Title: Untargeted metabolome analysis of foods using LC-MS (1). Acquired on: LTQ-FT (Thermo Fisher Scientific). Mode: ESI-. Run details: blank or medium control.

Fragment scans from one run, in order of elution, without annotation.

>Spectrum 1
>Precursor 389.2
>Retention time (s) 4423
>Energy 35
Ion m/z,rel. int.
171.2,12
233.4,9
247.0,13
257.4,8
261.3,25
275.0,14
289.3,8
293.0,13
303.1,8
327.3,9
339.3,18
343.2,26
353.3,14
357.3,10
357.9,9
371.3,100
372.2,13
373.2,16

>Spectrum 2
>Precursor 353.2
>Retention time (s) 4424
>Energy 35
Ion m/z,rel. int.
241.4,2
243.3,2
251.3,4
259.3,13
271.3,3
295.3,3
307.1,3
309.1,15
317.1,4
335.2,100
337.3,24

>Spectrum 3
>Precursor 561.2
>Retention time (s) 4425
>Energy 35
Ion m/z,rel. int.
159.2,27
243.0,12
296.8,10
308.9,9
326.7,19
340.8,15
417.1,18
433.3,14
450.1,12
465.3,27
471.0,52
497.0,45
514.7,45
516.2,10
517.0,100
525.2,28
542.9,35
543.7,49

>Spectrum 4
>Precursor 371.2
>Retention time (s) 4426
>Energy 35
Ion m/z,rel. int.
228.9,3
241.2,2
301.4,2
311.5,3
325.4,6
327.4,5
335.4,6
337.2,3
353.3,100
355.1,5

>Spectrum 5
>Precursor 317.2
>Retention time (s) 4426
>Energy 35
Ion m/z,rel. int.
299.3,100

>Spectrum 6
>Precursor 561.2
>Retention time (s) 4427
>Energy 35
Ion m/z,rel. int.
294.9,21
347.1,36
415.9,18
433.2,87
464.2,20
465.1,39
493.2,24
505.1,17
513.4,19
514.2,75
515.2,43
516.0,16
523.5,18
534.9,38
540.9,57
543.1,100
544.3,24
551.6,74

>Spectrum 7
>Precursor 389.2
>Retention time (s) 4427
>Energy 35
Ion m/z,rel. int.
215.2,6
219.1,10
233.0,12
261.4,16
275.2,11
287.2,7
289.4,6
303.2,6
311.4,10
313.3,8
329.4,6
343.2,15
344.9,12
345.5,6
353.6,9
371.3,100
372.5,8
373.4,8

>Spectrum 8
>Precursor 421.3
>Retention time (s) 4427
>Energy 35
Ion m/z,rel. int.
269.3,9
321.4,8
325.3,23
331.0,7
332.9,9
335.1,18
339.1,25
343.3,8
353.0,16
357.3,71
363.3,7
375.0,36
376.1,10
377.2,39
379.0,7
385.3,16
392.4,16
403.2,100

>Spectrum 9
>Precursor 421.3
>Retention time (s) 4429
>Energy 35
Ion m/z,rel. int.
247.2,7
283.3,6
315.3,7
321.3,9
325.3,53
326.7,25
339.3,33
341.2,7
357.4,100
361.3,13
374.7,37
375.4,33
376.6,17
377.3,26
385.1,29
403.3,58
405.2,15
407.3,7

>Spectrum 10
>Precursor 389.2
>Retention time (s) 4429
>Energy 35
Ion m/z,rel. int.
185.1,11
229.3,9
233.2,12
261.1,23
275.2,12
289.1,12
303.3,8
321.3,8
329.5,13
343.0,20
345.4,9
347.1,9
353.3,33
355.4,13
371.3,100
372.2,16
373.2,9
374.4,9

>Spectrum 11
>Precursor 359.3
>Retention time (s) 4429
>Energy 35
Ion m/z,rel. int.
313.2,3
323.5,3
325.4,3
341.4,100
342.7,3
343.4,18
344.2,3

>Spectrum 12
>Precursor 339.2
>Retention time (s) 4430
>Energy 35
Ion m/z,rel. int.
127.1,2
183.1,6
197.0,4
241.0,2
243.0,2
291.3,3
292.1,3
293.3,2
295.3,6
321.3,100
322.0,6
323.2,13

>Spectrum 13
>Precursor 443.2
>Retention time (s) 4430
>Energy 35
Ion m/z,rel. int.
214.2,19
311.4,19
335.3,24
337.1,60
343.3,35
353.3,44
369.2,31
375.2,16
387.3,24
388.4,28
397.3,48
399.1,36
401.2,43
406.2,33
407.4,32
408.3,50
425.2,100
426.0,19

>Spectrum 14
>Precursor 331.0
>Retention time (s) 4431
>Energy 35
Ion m/z,rel. int.
214.1,2
235.1,4
237.0,4
269.2,7
272.0,2
283.0,2
285.0,19
287.0,15
294.9,3
311.1,6
313.3,100
314.3,7
315.3,7

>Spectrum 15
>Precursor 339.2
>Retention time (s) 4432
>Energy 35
Ion m/z,rel. int.
183.0,5
244.0,2
251.1,3
268.8,3
276.4,3
295.4,4
297.3,4
303.3,2
321.3,100
323.4,22

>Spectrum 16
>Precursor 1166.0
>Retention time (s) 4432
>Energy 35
Ion m/z,rel. int.
671.2,5
938.3,3
970.2,6
1006.1,100
1094.3,3

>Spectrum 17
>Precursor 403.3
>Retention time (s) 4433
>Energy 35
Ion m/z,rel. int.
157.1,13
205.0,9
219.0,10
230.1,7
303.3,10
307.2,7
309.6,19
339.5,62
340.2,14
357.2,82
359.2,28
367.4,22
374.8,7
383.1,7
385.2,100
386.2,17
387.5,11
403.2,15

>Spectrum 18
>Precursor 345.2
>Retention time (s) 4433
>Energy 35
Ion m/z,rel. int.
146.8,5
155.2,4
177.0,6
199.2,4
211.1,4
229.1,3
249.3,3
255.2,4
267.2,6
283.4,4
299.2,15
301.0,31
302.2,8
307.3,3
309.2,7
311.3,14
327.3,100
329.3,4

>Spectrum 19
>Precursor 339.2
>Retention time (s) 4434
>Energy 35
Ion m/z,rel. int.
155.0,3
183.0,4
184.4,2
197.0,3
210.1,2
269.2,2
270.8,2
293.1,5
295.1,8
303.2,2
311.4,2
321.2,100
322.1,3
323.2,22

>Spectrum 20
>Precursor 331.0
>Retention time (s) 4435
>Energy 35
Ion m/z,rel. int.
147.0,3
153.1,3
174.8,2
235.1,7
251.3,3
267.2,8
269.5,3
270.5,2
285.0,6
287.1,13
295.4,2
302.8,5
311.2,4
313.2,100
314.6,4
315.4,4

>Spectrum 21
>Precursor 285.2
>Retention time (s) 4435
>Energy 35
Ion m/z,rel. int.
140.9,3
169.1,5
171.1,4
223.3,7
225.2,5
239.2,4
239.9,3
241.2,50
242.0,3
243.1,2
257.3,3
267.1,100
268.2,9
269.1,26

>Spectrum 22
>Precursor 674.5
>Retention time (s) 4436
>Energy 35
Ion m/z,rel. int.
330.4,42
360.9,26
456.8,29
530.2,9
594.2,11
599.7,10
612.4,20
620.5,24
628.3,10
629.9,33
636.6,17
638.4,9
639.0,11
640.8,9
647.2,10
651.1,100
656.2,60
670.0,11

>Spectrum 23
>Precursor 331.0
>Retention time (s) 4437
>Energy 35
Ion m/z,rel. int.
181.0,2
234.9,4
268.6,2
285.1,3
287.3,13
295.2,3
299.3,2
312.6,18
313.3,100
314.1,4
315.2,5

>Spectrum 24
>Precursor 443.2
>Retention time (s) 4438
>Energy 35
Ion m/z,rel. int.
200.9,12
253.2,15
314.3,19
342.2,10
353.1,14
355.2,20
359.5,14
375.4,20
387.6,14
388.5,14
389.4,20
397.2,28
398.9,15
399.6,11
407.3,27
408.3,39
421.2,10
425.2,100

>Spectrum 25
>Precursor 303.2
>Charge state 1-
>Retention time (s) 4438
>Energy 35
Ion m/z,rel. int.
285.3,100
287.2,2

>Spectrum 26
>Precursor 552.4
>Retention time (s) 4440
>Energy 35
Ion m/z,rel. int.
221.9,100
424.0,13
446.7,15
454.5,14
455.8,14
456.4,70
482.7,12
492.0,13
506.1,41
507.4,31
508.3,14
510.4,9
514.3,40
516.0,29
517.3,11
534.1,36
536.7,15
552.8,11

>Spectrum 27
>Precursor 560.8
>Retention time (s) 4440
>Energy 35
Ion m/z,rel. int.
261.0,20
308.8,5
330.1,10
374.7,6
446.2,29
464.4,6
484.3,11
498.8,13
505.8,18
514.3,100
515.2,28
516.2,6
517.4,6
521.7,10
524.7,52
529.1,19
542.1,30
543.1,64

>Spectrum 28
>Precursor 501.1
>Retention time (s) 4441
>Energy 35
Ion m/z,rel. int.
231.2,4
297.2,3
313.2,3
353.5,5
355.3,100
356.3,14
382.4,5
427.1,4
443.3,4
445.2,6
455.4,16
457.4,17
459.2,14
464.2,4
473.1,8
483.1,37
484.4,4
486.6,9

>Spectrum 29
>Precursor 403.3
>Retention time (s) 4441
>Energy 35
Ion m/z,rel. int.
157.1,56
183.0,27
217.1,100
261.2,22
274.9,27
301.2,50
303.0,78
315.4,20
342.2,16
357.3,62
358.4,39
376.4,28
385.1,25

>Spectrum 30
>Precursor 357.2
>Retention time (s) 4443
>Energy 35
Ion m/z,rel. int.
185.0,3
215.1,4
229.2,4
231.3,2
243.2,3
271.2,4
297.4,2
311.2,4
313.3,4
321.5,2
323.3,6
339.3,100
341.2,16

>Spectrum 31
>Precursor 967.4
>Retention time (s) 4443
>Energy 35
Ion m/z,rel. int.
626.2,28
698.3,45
762.8,49
807.2,52
874.9,13
888.0,24
921.5,29
936.1,36
940.9,100
948.8,67

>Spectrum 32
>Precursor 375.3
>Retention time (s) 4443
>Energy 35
Ion m/z,rel. int.
132.8,6
257.1,9
272.0,8
279.0,8
289.2,6
295.1,8
306.9,10
315.1,19
329.2,37
331.3,6
339.3,9
341.3,5
343.3,15
347.9,8
355.4,12
356.3,6
357.3,100
359.2,15

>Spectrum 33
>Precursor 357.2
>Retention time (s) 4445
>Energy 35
Ion m/z,rel. int.
187.3,3
201.0,2
215.2,2
229.2,3
243.2,4
263.2,2
295.2,3
297.3,3
299.2,5
311.1,4
313.3,8
323.3,5
339.3,100
341.3,10

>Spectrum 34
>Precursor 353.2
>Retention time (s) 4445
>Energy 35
Ion m/z,rel. int.
259.2,11
283.3,3
309.1,10
317.4,4
335.3,100
336.5,3
337.3,13

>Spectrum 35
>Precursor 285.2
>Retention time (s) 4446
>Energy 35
Ion m/z,rel. int.
93.0,5
169.1,6
183.0,4
213.0,5
222.6,4
223.3,20
225.3,4
226.4,3
239.3,8
241.2,99
249.3,7
251.1,3
256.6,4
257.4,4
267.2,100
268.0,19
269.2,33
285.3,3

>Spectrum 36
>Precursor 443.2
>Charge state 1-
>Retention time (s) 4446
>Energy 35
Ion m/z,rel. int.
205.1,13
249.5,14
259.3,13
313.3,15
335.4,15
353.3,39
375.0,24
381.4,24
385.2,13
389.4,20
390.5,13
397.0,33
399.5,32
403.0,15
406.2,14
407.2,71
424.1,27
425.2,100

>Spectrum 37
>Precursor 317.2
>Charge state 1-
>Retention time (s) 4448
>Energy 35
Ion m/z,rel. int.
299.3,100
301.3,3

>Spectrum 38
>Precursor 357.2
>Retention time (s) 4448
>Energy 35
Ion m/z,rel. int.
257.2,2
271.1,2
273.5,2
285.4,3
297.1,2
299.3,5
311.3,5
313.2,5
323.2,9
339.3,100
341.2,17

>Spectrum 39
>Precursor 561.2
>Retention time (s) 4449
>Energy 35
Ion m/z,rel. int.
179.0,21
243.1,27
278.7,16
282.0,17
377.2,17
433.6,17
463.9,18
487.8,17
499.0,22
504.7,39
505.7,50
507.2,32
514.7,100
515.3,86
517.3,50
524.3,26
527.0,27
542.5,20

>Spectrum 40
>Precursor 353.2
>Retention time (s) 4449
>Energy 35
Ion m/z,rel. int.
146.1,5
152.9,3
168.9,5
171.1,4
185.0,6
193.1,3
241.1,2
250.9,4
253.2,6
259.3,15
269.1,6
309.3,2
318.2,3
326.0,3
335.3,100
337.3,14

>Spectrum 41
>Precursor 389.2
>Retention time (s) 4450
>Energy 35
Ion m/z,rel. int.
205.1,9
219.1,5
257.3,5
261.3,15
271.3,9
275.2,13
289.2,12
292.9,5
303.1,13
311.3,7
341.3,7
343.2,17
345.2,21
353.0,15
354.3,7
371.4,100
372.3,7
373.4,8

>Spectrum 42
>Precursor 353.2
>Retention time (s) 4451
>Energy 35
Ion m/z,rel. int.
241.3,2
257.3,2
259.4,11
309.3,10
315.7,5
317.3,6
318.0,2
319.3,4
334.1,3
335.3,100
336.2,4
337.3,23

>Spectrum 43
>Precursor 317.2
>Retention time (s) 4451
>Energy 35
Ion m/z,rel. int.
271.0,3
299.3,100
301.4,4

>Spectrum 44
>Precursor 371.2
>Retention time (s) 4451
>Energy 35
Ion m/z,rel. int.
299.4,2
301.2,2
319.2,3
325.3,7
327.3,9
335.4,5
337.6,3
339.2,2
343.3,2
353.3,100
355.4,3

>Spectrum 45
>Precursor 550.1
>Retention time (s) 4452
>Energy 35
Ion m/z,rel. int.
201.9,15
219.8,69
274.1,6
293.0,9
329.2,11
405.0,6
454.3,100
477.7,9
503.0,12
504.0,22
505.3,12
514.1,60
518.6,7
526.1,9
527.7,6
530.9,6
531.8,16
532.4,9

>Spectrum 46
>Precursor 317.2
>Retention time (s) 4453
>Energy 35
Ion m/z,rel. int.
271.1,3
299.3,100
301.3,3

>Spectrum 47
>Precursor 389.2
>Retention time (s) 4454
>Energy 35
Ion m/z,rel. int.
213.4,7
219.2,9
247.3,9
257.4,8
261.3,11
273.2,6
275.2,25
287.0,8
289.3,24
303.1,8
311.1,9
313.1,9
327.7,11
329.1,7
353.3,15
371.3,100
372.4,14
373.6,11

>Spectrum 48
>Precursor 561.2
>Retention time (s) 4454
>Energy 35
Ion m/z,rel. int.
275.0,12
315.0,13
344.2,11
357.7,11
427.0,12
439.2,24
445.3,17
447.1,51
463.1,10
475.1,33
514.6,100
515.4,92
516.8,80
519.3,21
523.4,16
543.1,86
544.8,11
560.9,19

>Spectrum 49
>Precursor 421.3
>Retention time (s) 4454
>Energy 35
Ion m/z,rel. int.
157.3,6
243.1,8
315.0,7
325.6,8
333.1,22
337.4,9
341.2,22
343.4,10
349.2,7
357.5,47
363.0,29
367.5,7
375.0,72
377.2,30
378.9,11
383.5,8
386.3,14
403.2,100

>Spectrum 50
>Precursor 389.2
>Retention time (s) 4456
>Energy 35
Ion m/z,rel. int.
185.1,16
205.1,7
219.2,9
233.1,12
247.1,19
259.2,5
261.3,20
275.3,19
287.2,6
289.3,27
303.5,5
311.3,6
315.3,6
321.4,9
343.2,16
353.3,13
370.2,6
371.4,100

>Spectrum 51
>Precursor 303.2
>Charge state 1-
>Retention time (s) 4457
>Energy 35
Ion m/z,rel. int.
285.2,100
287.2,3

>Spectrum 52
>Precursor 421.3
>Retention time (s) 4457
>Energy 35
Ion m/z,rel. int.
153.1,10
273.2,7
313.6,7
325.4,38
335.2,8
339.0,22
341.3,9
343.2,8
353.2,13
357.3,100
366.9,9
375.2,50
377.1,70
377.9,23
386.2,7
401.5,8
403.3,95
413.2,13

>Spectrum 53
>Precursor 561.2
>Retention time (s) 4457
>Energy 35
Ion m/z,rel. int.
255.4,21
365.6,18
372.4,37
447.3,18
459.6,15
465.2,43
471.2,16
472.3,28
474.9,22
499.4,27
507.5,35
514.7,27
515.4,100
517.4,29
520.5,21
522.7,25
524.9,84
543.1,66

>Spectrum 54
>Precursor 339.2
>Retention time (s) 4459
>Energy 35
Ion m/z,rel. int.
182.9,3
275.2,3
277.2,2
279.1,2
295.2,10
303.2,2
321.2,100
322.2,7
323.3,17

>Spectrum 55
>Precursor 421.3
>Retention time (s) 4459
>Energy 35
Ion m/z,rel. int.
215.1,27
237.1,8
285.5,12
309.4,13
339.4,36
347.1,8
352.9,23
357.2,100
358.1,8
361.1,19
363.4,11
375.1,99
378.2,17
403.2,93
406.1,9
406.8,15
411.9,18
421.6,8

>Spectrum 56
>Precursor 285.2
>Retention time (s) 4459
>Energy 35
Ion m/z,rel. int.
223.2,12
225.3,2
239.1,11
241.3,89
249.3,9
267.1,100
268.1,14
269.1,33

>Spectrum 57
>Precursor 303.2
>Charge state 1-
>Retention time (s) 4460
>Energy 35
Ion m/z,rel. int.
285.2,100
287.3,3

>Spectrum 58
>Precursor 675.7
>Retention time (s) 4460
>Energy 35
Ion m/z,rel. int.
278.9,29
365.0,19
419.4,47
434.1,23
473.3,14
507.2,34
531.0,15
548.3,32
588.8,15
596.1,61
620.2,48
628.9,49
639.0,25
640.0,100
648.0,23
656.1,26
657.4,83
666.6,22

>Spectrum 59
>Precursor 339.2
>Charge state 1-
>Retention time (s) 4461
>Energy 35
Ion m/z,rel. int.
183.1,6
198.2,3
269.3,3
277.1,3
291.1,4
295.0,11
303.2,4
321.3,100
322.2,4
323.4,28

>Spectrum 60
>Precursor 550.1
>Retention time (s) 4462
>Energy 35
Ion m/z,rel. int.
202.0,13
219.9,34
225.9,8
243.8,5
325.3,4
338.3,4
395.3,7
450.2,6
454.2,100
461.5,5
481.8,9
504.0,9
505.2,10
512.0,5
514.0,12
523.2,6
531.5,9
532.3,15
